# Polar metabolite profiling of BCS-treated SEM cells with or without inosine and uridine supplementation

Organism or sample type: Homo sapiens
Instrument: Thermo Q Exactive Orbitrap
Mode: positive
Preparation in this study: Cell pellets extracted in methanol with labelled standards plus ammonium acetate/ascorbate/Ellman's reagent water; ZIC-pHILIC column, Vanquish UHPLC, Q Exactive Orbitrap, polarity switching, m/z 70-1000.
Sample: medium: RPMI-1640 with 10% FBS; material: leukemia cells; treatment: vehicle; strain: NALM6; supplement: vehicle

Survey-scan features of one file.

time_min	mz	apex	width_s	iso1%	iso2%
8.55	399.129	5.8e5	9	-	-
8.55	148.072	5.8e5	7	-	-
8.55	397.164	4.0e5	23	-	-
8.55	148.044	3.4e5	10	-	-
8.55	148.040	2.9e5	10	-	-
8.55	375.091	2.8e5	8	-	-
8.55	400.080	2.6e5	9	-	-
8.55	130.123	2.3e5	23	-	-
8.55	431.118	2.1e5	7	-	-
8.57	130.011	6.6e5	9	-	-
8.57	220.081	5.2e5	29	-	-
8.57	392.062	3.9e5	15	-	-
8.57	170.096	1.9e5	56	-	-
8.57	256.175	1.6e5	30	-	-
8.57	363.187	1.6e5	14	-	-
8.59	409.089	3.6e5	15	-	-
8.59	160.060	3.3e5	14	-	-
8.59	120.044	2.9e5	36	-	-
8.59	80.973	2.2e5	20	-	-
8.59	414.104	1.4e5	17	-	-
8.59	391.066	1.4e5	9	-	-
8.59	72.044	1.3e5	18	-	-
8.61	136.039	4.6e5	23	-	-
8.61	386.092	2.1e5	10	-	-
8.61	107.053	2.1e5	11	-	-
8.61	150.076	1.7e5	7	-	-
8.63	298.096	4.9e5	17	-	-
8.63	720.123	3.5e5	13	-	-
8.63	401.139	2.6e5	21	-	-
8.63	426.103	2.6e5	11	-	-
8.65	345.105	6.7e5	15	-	-
8.65	691.137	4.9e5	15	-	-
8.65	184.101	2.9e5	28	-	-
8.65	420.071	1.9e5	17	-	-
8.65	150.026	1.7e5	6	-	-
8.65	405.197	1.6e5	8	-	-
8.65	413.021	1.6e5	21	-	-
8.65	419.111	1.5e5	23	-	-
8.65	242.126	1.4e5	6	-	-
8.67	530.055	5.2e5	20	-	-
8.67	442.037	2.1e5	41	-	-
8.67	244.165	2.1e5	18	-	-
8.67	300.201	1.9e5	37	-	-
8.67	97.028	1.8e5	29	-	-
8.67	147.092	1.7e5	94	-	-
8.67	394.352	1.6e5	82	-	-
8.67	340.988	1.4e5	8	-	-
8.67	123.092	1.1e5	14	-	-
8.69	710.116	2.3e5	10	-	-
8.69	177.033	1.5e5	11	-	-
8.69	94.062	1.1e5	14	-	-
8.71	251.185	2.2e5	22	-	-
8.71	482.405	1.9e5	47	-	-
8.71	543.026	1.9e5	17	-	-
8.71	245.194	1.8e5	124	-	-
8.73	92.046	4.5e5	21	-	-
8.73	281.061	2.8e5	48	-	-
8.73	194.103	2.1e5	16	-	-
8.73	692.140	2.0e5	16	-	-
8.73	529.047	1.8e5	15	-	-
8.73	128.071	1.7e5	143	-	-
8.73	147.073	1.5e5	20	-	-
8.73	365.996	1.2e5	7	-	-
8.75	165.087	5.5e5	7	-	-
8.75	630.082	3.4e5	16	-	-
8.75	184.144	2.4e5	18	-	-
8.75	376.026	2.1e5	16	-	-
8.75	221.003	1.9e5	21	-	-
8.75	126.266	1.7e5	10	-	-
8.75	716.155	1.5e5	14	-	-
8.75	184.096	1.4e5	21	-	-
8.75	305.086	1.4e5	10	-	-
8.75	570.456	1.3e5	10	-	-
8.75	130.012	1.3e5	24	-	-
8.75	141.066	9.3e4	10	-	-
8.77	309.079	8.3e5	14	-	-
8.77	505.030	3.7e5	15	-	-
8.77	411.076	3.0e5	28	-	-
8.77	272.999	2.2e5	11	-	-
8.77	113.071	2.1e5	13	-	-
8.77	196.060	2.1e5	24	-	-
8.77	173.056	1.6e5	10	-	-
8.77	185.092	1.6e5	10	-	-
8.77	401.151	1.5e5	8	-	-
8.77	155.044	1.4e5	8	-	-
8.77	412.389	1.2e5	17	-	-
8.77	283.078	1.1e5	11	-	-
8.77	384.295	1.0e5	13	-	-
8.78	291.068	2.8e5	17	-	-
8.78	528.055	2.8e5	20	-	-
8.78	488.358	2.0e5	78	-	-
8.78	96.044	1.9e5	44	-	-
8.78	168.069	9.6e4	13	-	-
8.80	119.086	2.7e5	439	-	-
8.80	264.047	1.8e5	23	-	-
8.80	774.634	1.4e5	11	-	-
8.80	234.077	1.2e5	20	-	-
8.82	409.077	5.0e5	20	-	-
8.82	184.087	4.6e5	24	-	-
8.82	321.044	2.7e5	15	-	-
8.82	620.435	2.5e5	113	-	-
8.82	446.068	2.2e5	38	-	-
8.82	121.045	1.9e5	22	-	-
8.82	395.995	1.5e5	45	-	-
8.82	722.506	1.4e5	10	-	-
8.82	179.064	1.1e5	18	-	-
8.82	219.057	1.1e5	7	-	-
8.84	261.060	5.8e5	18	-	-
8.84	195.003	5.0e5	14	-	-
8.84	86.096	3.9e5	22	-	-
8.84	310.111	2.5e5	45	-	-
8.84	410.373	2.0e5	32	-	-
8.84	569.146	1.8e5	14	-	-
8.84	211.169	1.7e5	83	-	-
8.84	172.141	1.4e5	12	-	-
8.84	193.159	1.3e5	10	-	-
8.84	321.079	1.3e5	9	-	-
8.84	77.027	1.1e5	15	-	-
8.84	156.065	1.1e5	15	-	-
8.86	184.007	8.0e5	30	-	-
8.86	309.227	2.7e5	131	-	-
8.86	664.460	2.6e5	104	-	-
8.86	263.002	2.5e5	26	-	-
8.86	140.011	2.3e5	21	-	-
8.86	251.095	2.3e5	18	-	-
8.86	312.114	1.7e5	73	-	-
8.86	448.047	1.6e5	11	-	-
8.86	790.621	1.6e5	87	-	-
8.86	130.089	1.6e5	14	-	-
8.86	812.613	1.5e5	7	-	-
8.86	382.097	1.3e5	9	-	-
8.86	157.061	1.3e5	16	-	-
8.86	283.175	1.2e5	13	-	-
8.86	364.104	1.2e5	13	-	-
8.88	454.119	7.3e5	20	-	-
8.88	130.045	3.2e5	16	-	-
8.88	354.336	2.5e5	15	-	-
8.88	663.453	2.3e5	16	-	-
8.88	400.253	1.9e5	39	-	-
8.88	393.082	1.7e5	18	-	-
8.88	570.129	1.6e5	10	-	-
8.88	242.066	1.6e5	12	-	-
8.88	208.169	1.4e5	13	-	-
8.88	358.367	1.1e5	18	-	-
8.90	298.039	3.9e5	30	-	-
8.90	336.140	3.6e5	15	-	-
8.90	489.115	2.7e5	14	-	-
8.90	261.071	1.8e5	18	-	-
8.92	584.145	7.6e5	17	23	-
8.92	475.048	3.1e5	15	-	-
8.92	263.049	2.8e5	34	-	-
8.92	329.047	2.5e5	15	-	-
8.92	124.039	1.8e5	125	-	-
8.92	295.211	1.6e5	25	-	-
8.92	175.148	1.2e5	18	-	-
8.94	463.088	6.4e5	18	-	-
8.94	462.092	2.1e5	20	-	-
8.94	148.014	1.8e5	31	-	-
8.94	455.122	1.3e5	18	-	-
8.94	199.144	1.3e5	35	-	-
8.94	342.043	1.1e5	5	-	-
8.94	156.102	9.5e4	14	-	-
8.96	301.052	8.1e5	16	-	-
8.96	90.091	2.8e5	69	-	-
8.96	329.005	2.2e5	122	-	-
8.96	214.180	1.9e5	194	-	-
8.96	382.042	1.5e5	16	-	-
8.96	152.047	1.4e5	10	-	-
8.96	125.071	1.3e5	23	-	-
8.96	184.103	9.7e4	8	-	-
8.98	339.070	2.7e5	13	-	-
8.98	114.091	2.2e5	91	-	-
8.98	548.504	1.1e5	7	-	-
8.98	321.079	9.9e4	7	-	-
9.00	302.086	6.7e5	15	16	-
9.00	279.071	4.2e5	46	-	-
9.00	238.092	2.2e5	43	-	-
9.00	188.055	1.0e5	9	-	-
9.01	337.040	3.0e5	20	-	-
9.01	526.431	1.3e5	13	-	-
9.01	746.568	1.3e5	13	-	-
9.01	369.038	1.2e5	9	-	-
9.03	335.058	5.9e5	25	-	-
9.03	718.573	1.8e5	60	-	-
9.03	284.052	1.7e5	18	-	-
9.03	142.050	1.6e5	14	-	-
9.03	325.043	1.6e5	18	-	-
9.03	270.148	1.4e5	29	-	-
9.03	445.383	1.4e5	24	-	-
9.03	412.108	1.2e5	12	-	-
9.03	166.086	1.0e5	9	-	-
9.05	212.043	7.5e5	14	-	-
9.05	350.088	2.7e5	17	-	-
9.05	308.097	2.6e5	38	-	-
9.05	331.065	2.2e5	26	-	-
9.05	97.028	2.0e5	32	-	-
9.05	514.121	1.6e5	10	-	-
9.05	965.098	1.5e5	14	-	-
9.07	184.140	8.2e5	22	-	-
9.09	405.009	5.8e5	15	-	-
9.09	625.114	5.8e5	14	29	-
9.09	313.143	4.6e5	207	-	-
9.09	429.040	3.8e5	23	-	-
9.09	734.568	2.3e5	77	-	-
9.09	270.103	2.2e5	231	-	-
9.09	652.051	2.1e5	22	-	-
9.09	163.075	1.6e5	126	-	-
9.09	412.389	1.6e5	9	-	-
9.11	320.060	6.5e5	38	-	-
9.11	184.009	5.7e5	28	-	-
9.11	168.065	4.6e5	20	-	-
9.11	422.035	4.2e5	13	-	-
9.11	320.108	3.6e5	14	-	-
9.11	377.166	2.2e5	60	-	-
9.11	159.113	2.0e5	32	-	-
9.11	340.027	1.4e5	12	-	-
9.11	813.682	1.1e5	7	-	-
9.13	260.053	7.9e5	13	-	-
9.13	166.078	2.3e5	7	-	-
9.13	323.060	2.2e5	39	-	-
9.13	297.134	1.9e5	48	-	-
9.13	112.050	1.3e5	20	-	-
9.13	164.128	1.2e5	10	-	-
9.13	377.051	1.0e5	8	-	-
9.13	174.076	9.6e4	13	-	-
9.15	615.153	6.7e5	12	-	-
9.15	126.055	3.9e5	20	-	-
9.15	190.071	2.9e5	50	-	-
9.15	227.183	2.6e5	194	-	-
9.15	276.119	2.1e5	17	-	-
9.15	159.029	1.4e5	8	-	-
9.15	277.199	1.3e5	14	-	-
9.15	221.065	1.3e5	14	-	-
9.15	267.083	9.8e4	8	-	-
9.17	324.058	4.1e5	15	-	-
9.17	187.079	2.8e5	13	-	-
9.17	150.027	1.8e5	79	-	-
9.17	198.149	1.7e5	184	-	-
9.17	207.061	1.4e5	90	-	-
9.17	283.175	1.2e5	13	-	-
9.19	787.602	3.9e5	76	-	-
9.19	243.050	2.4e5	55	-	-
9.19	680.478	2.0e5	70	-	-
9.19	347.097	1.9e5	14	-	-
9.19	359.101	1.4e5	7	-	-
9.19	200.164	1.1e5	31	-	-
9.21	412.089	4.4e5	22	-	-
9.21	287.087	2.6e5	18	-	-
9.21	184.090	2.3e5	41	-	-
9.21	225.080	2.1e5	43	-	-
9.21	193.159	1.5e5	80	-	-
9.21	616.156	1.5e5	9	-	-
9.21	379.027	1.3e5	13	-	-
9.21	91.054	1.3e5	31	-	-
9.21	744.589	1.3e5	21	-	-
9.21	298.077	1.3e5	5	-	-
9.23	229.199	3.0e5	179	-	-
9.23	271.044	3.0e5	21	-	-
9.23	436.108	1.6e5	32	-	-
9.23	274.092	1.4e5	10	-	-
9.23	167.068	1.3e5	9	-	-
9.23	396.113	1.2e5	9	-	-
9.24	757.087	4.4e5	14	-	-
9.24	381.042	3.2e5	24	-	-
9.24	426.124	1.7e5	65	-	-
9.24	481.099	1.6e5	14	-	-
9.24	292.102	1.4e5	7	-	-
9.26	424.089	3.5e5	16	-	-
9.26	746.604	3.1e5	73	-	-
9.26	212.164	2.7e5	193	-	-
9.26	235.056	2.6e5	29	-	-
9.26	301.066	2.4e5	17	-	-
9.26	190.108	1.9e5	22	-	-
9.26	351.092	1.9e5	23	-	-
9.26	172.024	1.7e5	130	-	-
9.26	72.044	1.7e5	29	-	-
9.26	70.065	1.5e5	46	-	-
9.26	123.092	1.3e5	24	-	-
9.26	208.169	1.2e5	12	-	-
9.26	414.060	1.1e5	17	-	-
9.28	156.029	9.0e5	27	-	-
9.28	244.190	8.4e5	324	-	-
9.28	325.076	7.6e5	24	-	-
9.28	157.013	5.8e5	15	-	-
9.28	215.055	5.4e5	16	-	-
9.28	132.029	5.3e5	16	-	-
9.28	175.024	4.4e5	15	-	-
9.28	348.069	3.6e5	24	-	-
9.28	277.139	2.9e5	10	-	-
9.28	249.000	2.7e5	16	-	-
9.28	193.034	2.6e5	13	-	-
9.28	164.055	2.5e5	30	-	-
9.28	418.119	2.4e5	10	-	-
9.28	758.567	2.1e5	56	-	-
9.28	450.018	2.0e5	29	-	-
9.28	283.078	1.9e5	51	-	-
9.28	451.119	1.8e5	27	-	-
9.28	429.087	1.6e5	17	-	-
9.28	290.269	1.6e5	130	-	-
9.28	111.008	1.2e5	21	-	-
9.30	307.065	8.8e5	38	17	-
9.30	215.016	5.1e5	16	-	-
9.30	211.045	3.1e5	16	-	-
9.30	285.094	2.9e5	208	-	-
9.30	198.185	2.5e5	58	-	-
9.30	255.008	1.7e5	28	-	-
9.30	380.118	1.6e5	22	-	-
9.30	159.029	1.6e5	12	-	-
9.30	414.124	1.4e5	17	-	-
9.30	184.053	1.4e5	13	-	-
9.30	300.201	1.3e5	88	-	-
9.32	187.071	4.5e5	12	-	-
9.32	371.035	3.2e5	12	-	-
9.32	131.162	2.8e5	132	-	-
9.32	212.065	2.6e5	15	-	-
9.32	425.053	2.2e5	14	-	-
9.32	245.077	2.0e5	56	-	-
9.32	164.143	2.0e5	95	-	-
9.32	747.608	1.8e5	28	-	-
9.32	256.030	1.8e5	23	-	-
9.32	129.102	1.7e5	49	-	-
9.32	127.039	1.6e5	38	-	-
9.32	197.044	1.5e5	36	-	-
9.32	292.113	1.5e5	14	-	-
9.32	380.099	1.3e5	10	-	-
9.32	526.431	1.2e5	86	-	-
9.32	460.110	1.2e5	8	-	-
9.32	413.021	1.1e5	14	-	-
9.34	257.076	8.8e5	21	-	-
9.34	260.076	8.5e5	6	-	-
9.34	340.087	8.0e5	25	-	-
9.34	251.087	8.0e5	8	-	-
9.34	263.076	7.8e5	39	-	-
9.34	386.092	6.8e5	5	-	-
9.34	276.071	6.6e5	20	-	-
9.34	350.071	6.2e5	29	-	-
9.34	110.027	6.0e5	5	-	-
9.34	303.082	5.8e5	10	-	-
9.34	203.066	5.8e5	13	-	-
9.34	304.066	5.5e5	18	-	-
9.34	368.082	5.5e5	7	-	-
9.34	249.045	5.2e5	14	-	-
9.34	235.092	5.0e5	24	-	-
9.34	185.092	4.8e5	7	-	-
9.34	427.087	4.6e5	9	-	-
9.34	259.113	4.3e5	6	-	-
9.34	433.039	3.9e5	16	-	-
9.34	451.050	3.8e5	18	-	-
9.34	148.067	3.4e5	5	-	-
9.34	178.071	3.4e5	62	-	-
9.34	214.071	3.4e5	27	-	-
9.34	306.082	3.2e5	14	-	-
9.34	196.060	3.2e5	5	-	-
9.34	490.140	2.9e5	17	-	-
9.34	391.047	2.8e5	7	-	-
9.34	380.167	2.7e5	30	-	-
9.34	329.061	2.6e5	49	-	-
9.34	445.098	2.6e5	14	-	-
9.34	332.061	2.3e5	34	-	-
9.34	532.385	2.2e5	145	-	-
9.34	417.044	2.2e5	35	-	-
9.34	172.061	2.1e5	21	-	-
9.34	444.331	2.1e5	60	-	-
9.34	524.106	1.9e5	32	-	-
9.34	307.076	1.9e5	12	-	-
9.34	733.555	1.9e5	61	-	-
9.34	202.071	1.9e5	38	-	-
9.34	218.066	1.8e5	27	-	-
9.34	392.118	1.8e5	23	-	-
9.34	703.573	1.8e5	74	-	-
9.34	74.060	1.8e5	125	-	-
9.34	409.076	1.7e5	15	-	-
9.34	127.050	1.6e5	83	-	-
9.34	123.080	1.6e5	15	-	-
9.34	184.098	1.4e5	17	-	-
9.34	373.074	1.4e5	60	-	-
9.34	106.086	1.3e5	44	-	-
9.34	293.114	1.3e5	9	-	-
9.34	438.095	1.2e5	17	-	-
9.34	126.018	1.1e5	10	-	-
9.36	128.034	7.6e5	39	-	-
9.36	146.045	5.9e5	24	-	-
9.36	206.066	5.4e5	30	-	-
9.36	215.066	3.1e5	24	-	-
9.36	216.050	3.0e5	23	-	-
9.36	113.023	2.9e5	21	-	-
9.36	173.056	2.4e5	24	-	-
9.36	212.055	2.0e5	31	-	-
9.36	488.124	1.3e5	31	-	-
9.36	197.056	1.2e5	22	-	-
9.36	140.034	1.2e5	82	-	-
9.38	208.045	6.4e5	27	-	-
9.38	214.082	2.1e5	12	-	-
9.38	144.029	1.8e5	27	-	-
9.38	353.107	1.8e5	47	-	-
9.38	158.045	1.4e5	32	-	-
9.38	203.055	1.4e5	14	-	-
9.38	359.101	1.3e5	25	-	-
9.38	424.108	1.2e5	17	-	-
9.38	432.042	1.1e5	8	-	-
